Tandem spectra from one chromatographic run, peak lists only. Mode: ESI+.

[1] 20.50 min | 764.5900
                m/z  Relative intensity
            125.000                   4
            184.073                 100
            185.077                  45
            186.078                  45
            187.081                  10

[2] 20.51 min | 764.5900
                m/z  Relative intensity
            184.026                 100
            185.040                  51
            186.051                  55
            187.083                  12
            498.444                   2
            507.460                   2
            623.580                   4
            705.637                   5
            721.394                   3

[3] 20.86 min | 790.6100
                m/z  Relative intensity
            125.000                   4
            184.073                 100
            185.077                  42
            186.078                  41
            187.081                   9

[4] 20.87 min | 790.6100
                m/z  Relative intensity
            183.972                 100
            185.038                  48
            186.041                  44
            186.990                  12

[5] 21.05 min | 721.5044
                m/z  Relative intensity
            143.033                   6
            184.073                 100
            197.934                   6
            242.185                   8
            248.939                   6
            280.300                  25
            281.118                   7
            297.781                   7
            355.297                   6
            368.282                   7
            369.358                   7
            456.794                   7
            547.370                   6
            554.069                   7
            557.293                   6
            571.560                   7
            587.112                   7
            651.477                   7

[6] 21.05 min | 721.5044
                m/z  Relative intensity
            184.124                 100
            185.051                  20
            203.118                   4
            221.848                  20
            267.324                   2
            271.044                  11
            281.323                  63
            313.289                   5
            324.366                   9
            345.283                  28
            391.258                   5
            420.316                  12
            434.174                   2
            445.227                   5
            452.267                   2
            465.168                   7
            491.545                   4
            566.595                   6
            574.583                   8
            579.809                   3
            580.449                  13
            596.601                  30
            597.521                  13
            620.541                  11
            629.314                   3
            651.764                  11
            652.710                   7
            660.418                   8
            661.586                  33
            662.360                  30
            663.587                  38
            665.489                   5
            674.366                  13
            703.547                  34
            704.509                   9
            712.962                  45

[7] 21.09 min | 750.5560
                m/z  Relative intensity
             95.085                   2
            125.000                   3
            146.982                  18
            184.073                 100
            185.077                  22
            186.078                   6
            361.275                   3
            387.289                   8
            551.324                   3
            603.532                   2
            604.537                   6
            625.513                   3
            626.522                   7

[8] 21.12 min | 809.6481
                m/z  Relative intensity
            184.027                  92
            185.020                   8
            625.491                   3
            626.534                  14
            627.541                   8
            630.656                   2
            749.615                  11
            750.536                 100
            751.529                  44
            791.649                   5
            792.644                  10

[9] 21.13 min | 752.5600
                m/z  Relative intensity
            363.258                  17
            364.215                  47
            389.290                  20
            390.244                  50
            611.488                 100
            734.528                  15

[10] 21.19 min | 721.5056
                m/z  Relative intensity
            125.000                   2
            184.073                 100
            185.077                  27
            186.078                  16

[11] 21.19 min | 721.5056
                m/z  Relative intensity
            184.001                 100
            185.011                  34
            186.000                  19
            479.429                   9
            480.467                   7
            481.384                   4
            597.053                   4
            597.705                   4
            598.697                   2
            703.866                   4

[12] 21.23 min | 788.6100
                m/z  Relative intensity
            184.012                 100
            185.016                  23
            186.014                   6
            504.219                   5

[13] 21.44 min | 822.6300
                m/z  Relative intensity
            184.007                 100
            185.054                   4
            506.412                   5
            508.443                   3
            528.383                   3
            639.537                  13
            680.637                   7
            763.450                  56

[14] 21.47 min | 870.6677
                m/z  Relative intensity
            308.097                   2
            490.283                   4
            528.323                   2
            685.630                   6
            687.422                   2
            811.530                  16
            812.562                 100
            824.573                   4
            834.667                   3
            851.956                   2
            852.697                   2

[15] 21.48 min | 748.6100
                m/z  Relative intensity
            183.977                 100
            184.962                  25
            185.955                  10

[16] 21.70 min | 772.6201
                m/z  Relative intensity
            184.005                 100
            184.993                  11
            186.036                   2
            197.994                  12
            503.267                   3
            630.500                   3
            631.515                  14

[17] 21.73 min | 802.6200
                m/z  Relative intensity
            183.991                 100
            184.969                  19
            186.023                   4
            418.261                   4
            660.479                   3
            661.593                   4
            677.527                  32
            678.500                  42
            742.745                   2
            743.593                  11
            758.472                  16
            759.523                  15
            784.610                   2

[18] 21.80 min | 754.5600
                m/z  Relative intensity
            295.309                   2
            361.296                  16
            362.288                  27
            363.291                  18
            392.310                  67
            393.309                 100
            394.304                  54
            613.660                   4
            735.597                   5
            736.586                  29

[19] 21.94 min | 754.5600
                m/z  Relative intensity
            295.265                   3
            361.176                  16
            362.196                  26
            363.197                  18
            392.203                  67
            393.214                 100
            394.212                  57
            613.428                  15
            735.598                   3
            736.489                  28

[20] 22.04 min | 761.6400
                m/z  Relative intensity
            184.037                 100
            185.043                  34
            186.029                  12
            743.660                  22

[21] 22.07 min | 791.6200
                m/z  Relative intensity
            125.000                   4
            184.073                 100
            185.077                  30
            186.078                  20

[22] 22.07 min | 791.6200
                m/z  Relative intensity
            184.053                 100
            185.041                  31
            186.052                  17
            762.089                   7
            762.718                   2

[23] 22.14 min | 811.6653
                m/z  Relative intensity
            184.010                 100
            627.598                   5
            628.542                   3
            751.498                  28
            752.496                  14
            793.597                  21

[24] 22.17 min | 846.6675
                m/z  Relative intensity
            184.046                   4
            530.385                   3
            661.551                  66
            664.457                   2
            687.551                   2
            689.969                   3
            703.455                   3
            786.628                   5
            787.525                  43
            788.544                 100
            807.636                   3
            816.353                   6
            828.355                   2
            833.669                   2

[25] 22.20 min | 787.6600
                m/z  Relative intensity
            184.011                 100
            185.027                  22
            186.046                  10
            768.931                   2
            769.623                  22

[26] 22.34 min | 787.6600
                m/z  Relative intensity
            184.037                 100
            185.030                  26
            186.030                   9
            768.617                   4
            769.664                  24

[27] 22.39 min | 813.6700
                m/z  Relative intensity
            184.028                 100
            185.028                  21
            186.116                   7
            794.930                   6
            795.676                  23
            796.671                   4

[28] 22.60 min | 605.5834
                m/z  Relative intensity
            299.247                  84
            300.196                   4
            345.350                   4
            346.328                  78
            569.681                   9
            570.537                 100
            586.609                   3
            587.928                  11
            588.543                  86

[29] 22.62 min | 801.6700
                m/z  Relative intensity
            184.020                 100
            184.992                  22
            186.029                   5
            782.659                  11
            783.644                  19

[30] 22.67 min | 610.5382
                m/z  Relative intensity
            265.247                   1
            299.196                   2
            312.347                   2
            313.318                   2
            321.213                   2
            346.408                   3
            355.002                   2
            356.103                   1
            367.348                   1
            368.375                  11
            369.319                   1
            575.538                   1
            592.624                   1
            593.479                   1
            610.534                 100

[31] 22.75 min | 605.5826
                m/z  Relative intensity
            264.240                  11
            265.237                   8
            299.164                  81
            300.319                   4
            345.261                   3
            346.262                  71
            549.282                   2
            569.254                   6
            570.467                 100
            587.433                  22
            588.459                  98

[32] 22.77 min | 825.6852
                m/z  Relative intensity
            184.040                 100
            184.845                   2
            642.672                   4
            765.604                   5
            766.566                  20
            807.653                  23

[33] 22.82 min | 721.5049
                m/z  Relative intensity
            110.907                  18
            174.177                  18
            178.001                  19
            184.074                 100
            330.865                  19
            378.416                  16
            596.598                  54
            597.594                  30

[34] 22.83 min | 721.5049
                m/z  Relative intensity
            183.920                  32
            259.118                   8
            331.174                   8
            391.283                  12
            419.688                   9
            432.118                  10
            441.269                  12
            558.523                   8
            560.118                  11
            573.462                   8
            580.577                  27
            589.442                   9
            590.579                  15
            592.432                   9
            596.569                 100
            597.519                  55
            598.446                   8
            607.443                   8
            617.587                  11
            643.798                   8
            660.428                  14
            661.459                  62
            663.506                  22
            665.366                  15
            674.602                  12
            675.750                   8
            684.558                   9
            685.652                   9
            686.578                  16
            693.082                  18
            694.622                  13
            702.614                  32
            703.594                  81
            704.634                  65
            712.561                  10
            713.358                  12

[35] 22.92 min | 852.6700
                m/z  Relative intensity
            184.012                 100
            184.991                  21
            186.070                   7
            668.598                   3
            669.537                   7
            792.558                  23
            793.534                  37

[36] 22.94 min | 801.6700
                m/z  Relative intensity
            184.057                 100
            185.021                  19
            186.045                   5
            782.734                  10
            783.676                  17

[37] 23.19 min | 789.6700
                m/z  Relative intensity
            183.962                 100
            184.971                  17
            185.952                   4
            770.562                  13
            771.593                  10

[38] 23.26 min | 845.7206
                m/z  Relative intensity
            184.063                  27
            268.157                   9
            359.774                   6
            426.214                   5
            461.361                   5
            520.872                   9
            521.816                   8
            530.046                  21
            530.905                  17
            543.174                   5
            544.098                   6
            576.575                   5
            605.571                   6
            607.386                  11
            630.658                  51
            631.749                  23
            632.644                   9
            635.346                   5
            637.382                   7
            675.913                   6
            683.718                  12
            753.434                   6
            761.517                   7
            785.719                   9
            786.479                   7
            787.394                  10
            789.252                  10
            807.262                   5
            809.749                  10
            815.833                  38
            816.808                  25
            827.029                  19
            827.814                  57
            835.959                  43
            836.830                 100
            837.620                   5

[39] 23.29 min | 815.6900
                m/z  Relative intensity
            184.045                 100
            185.027                  31
            186.052                   7
            796.830                   3
            797.675                  29
            806.384                   2

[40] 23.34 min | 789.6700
                m/z  Relative intensity
            184.039                 100
            185.013                  26
            186.015                   9
            770.667                   3
            771.668                  19

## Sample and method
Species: Homo sapiens
MS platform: LTQ Velos ETD
Run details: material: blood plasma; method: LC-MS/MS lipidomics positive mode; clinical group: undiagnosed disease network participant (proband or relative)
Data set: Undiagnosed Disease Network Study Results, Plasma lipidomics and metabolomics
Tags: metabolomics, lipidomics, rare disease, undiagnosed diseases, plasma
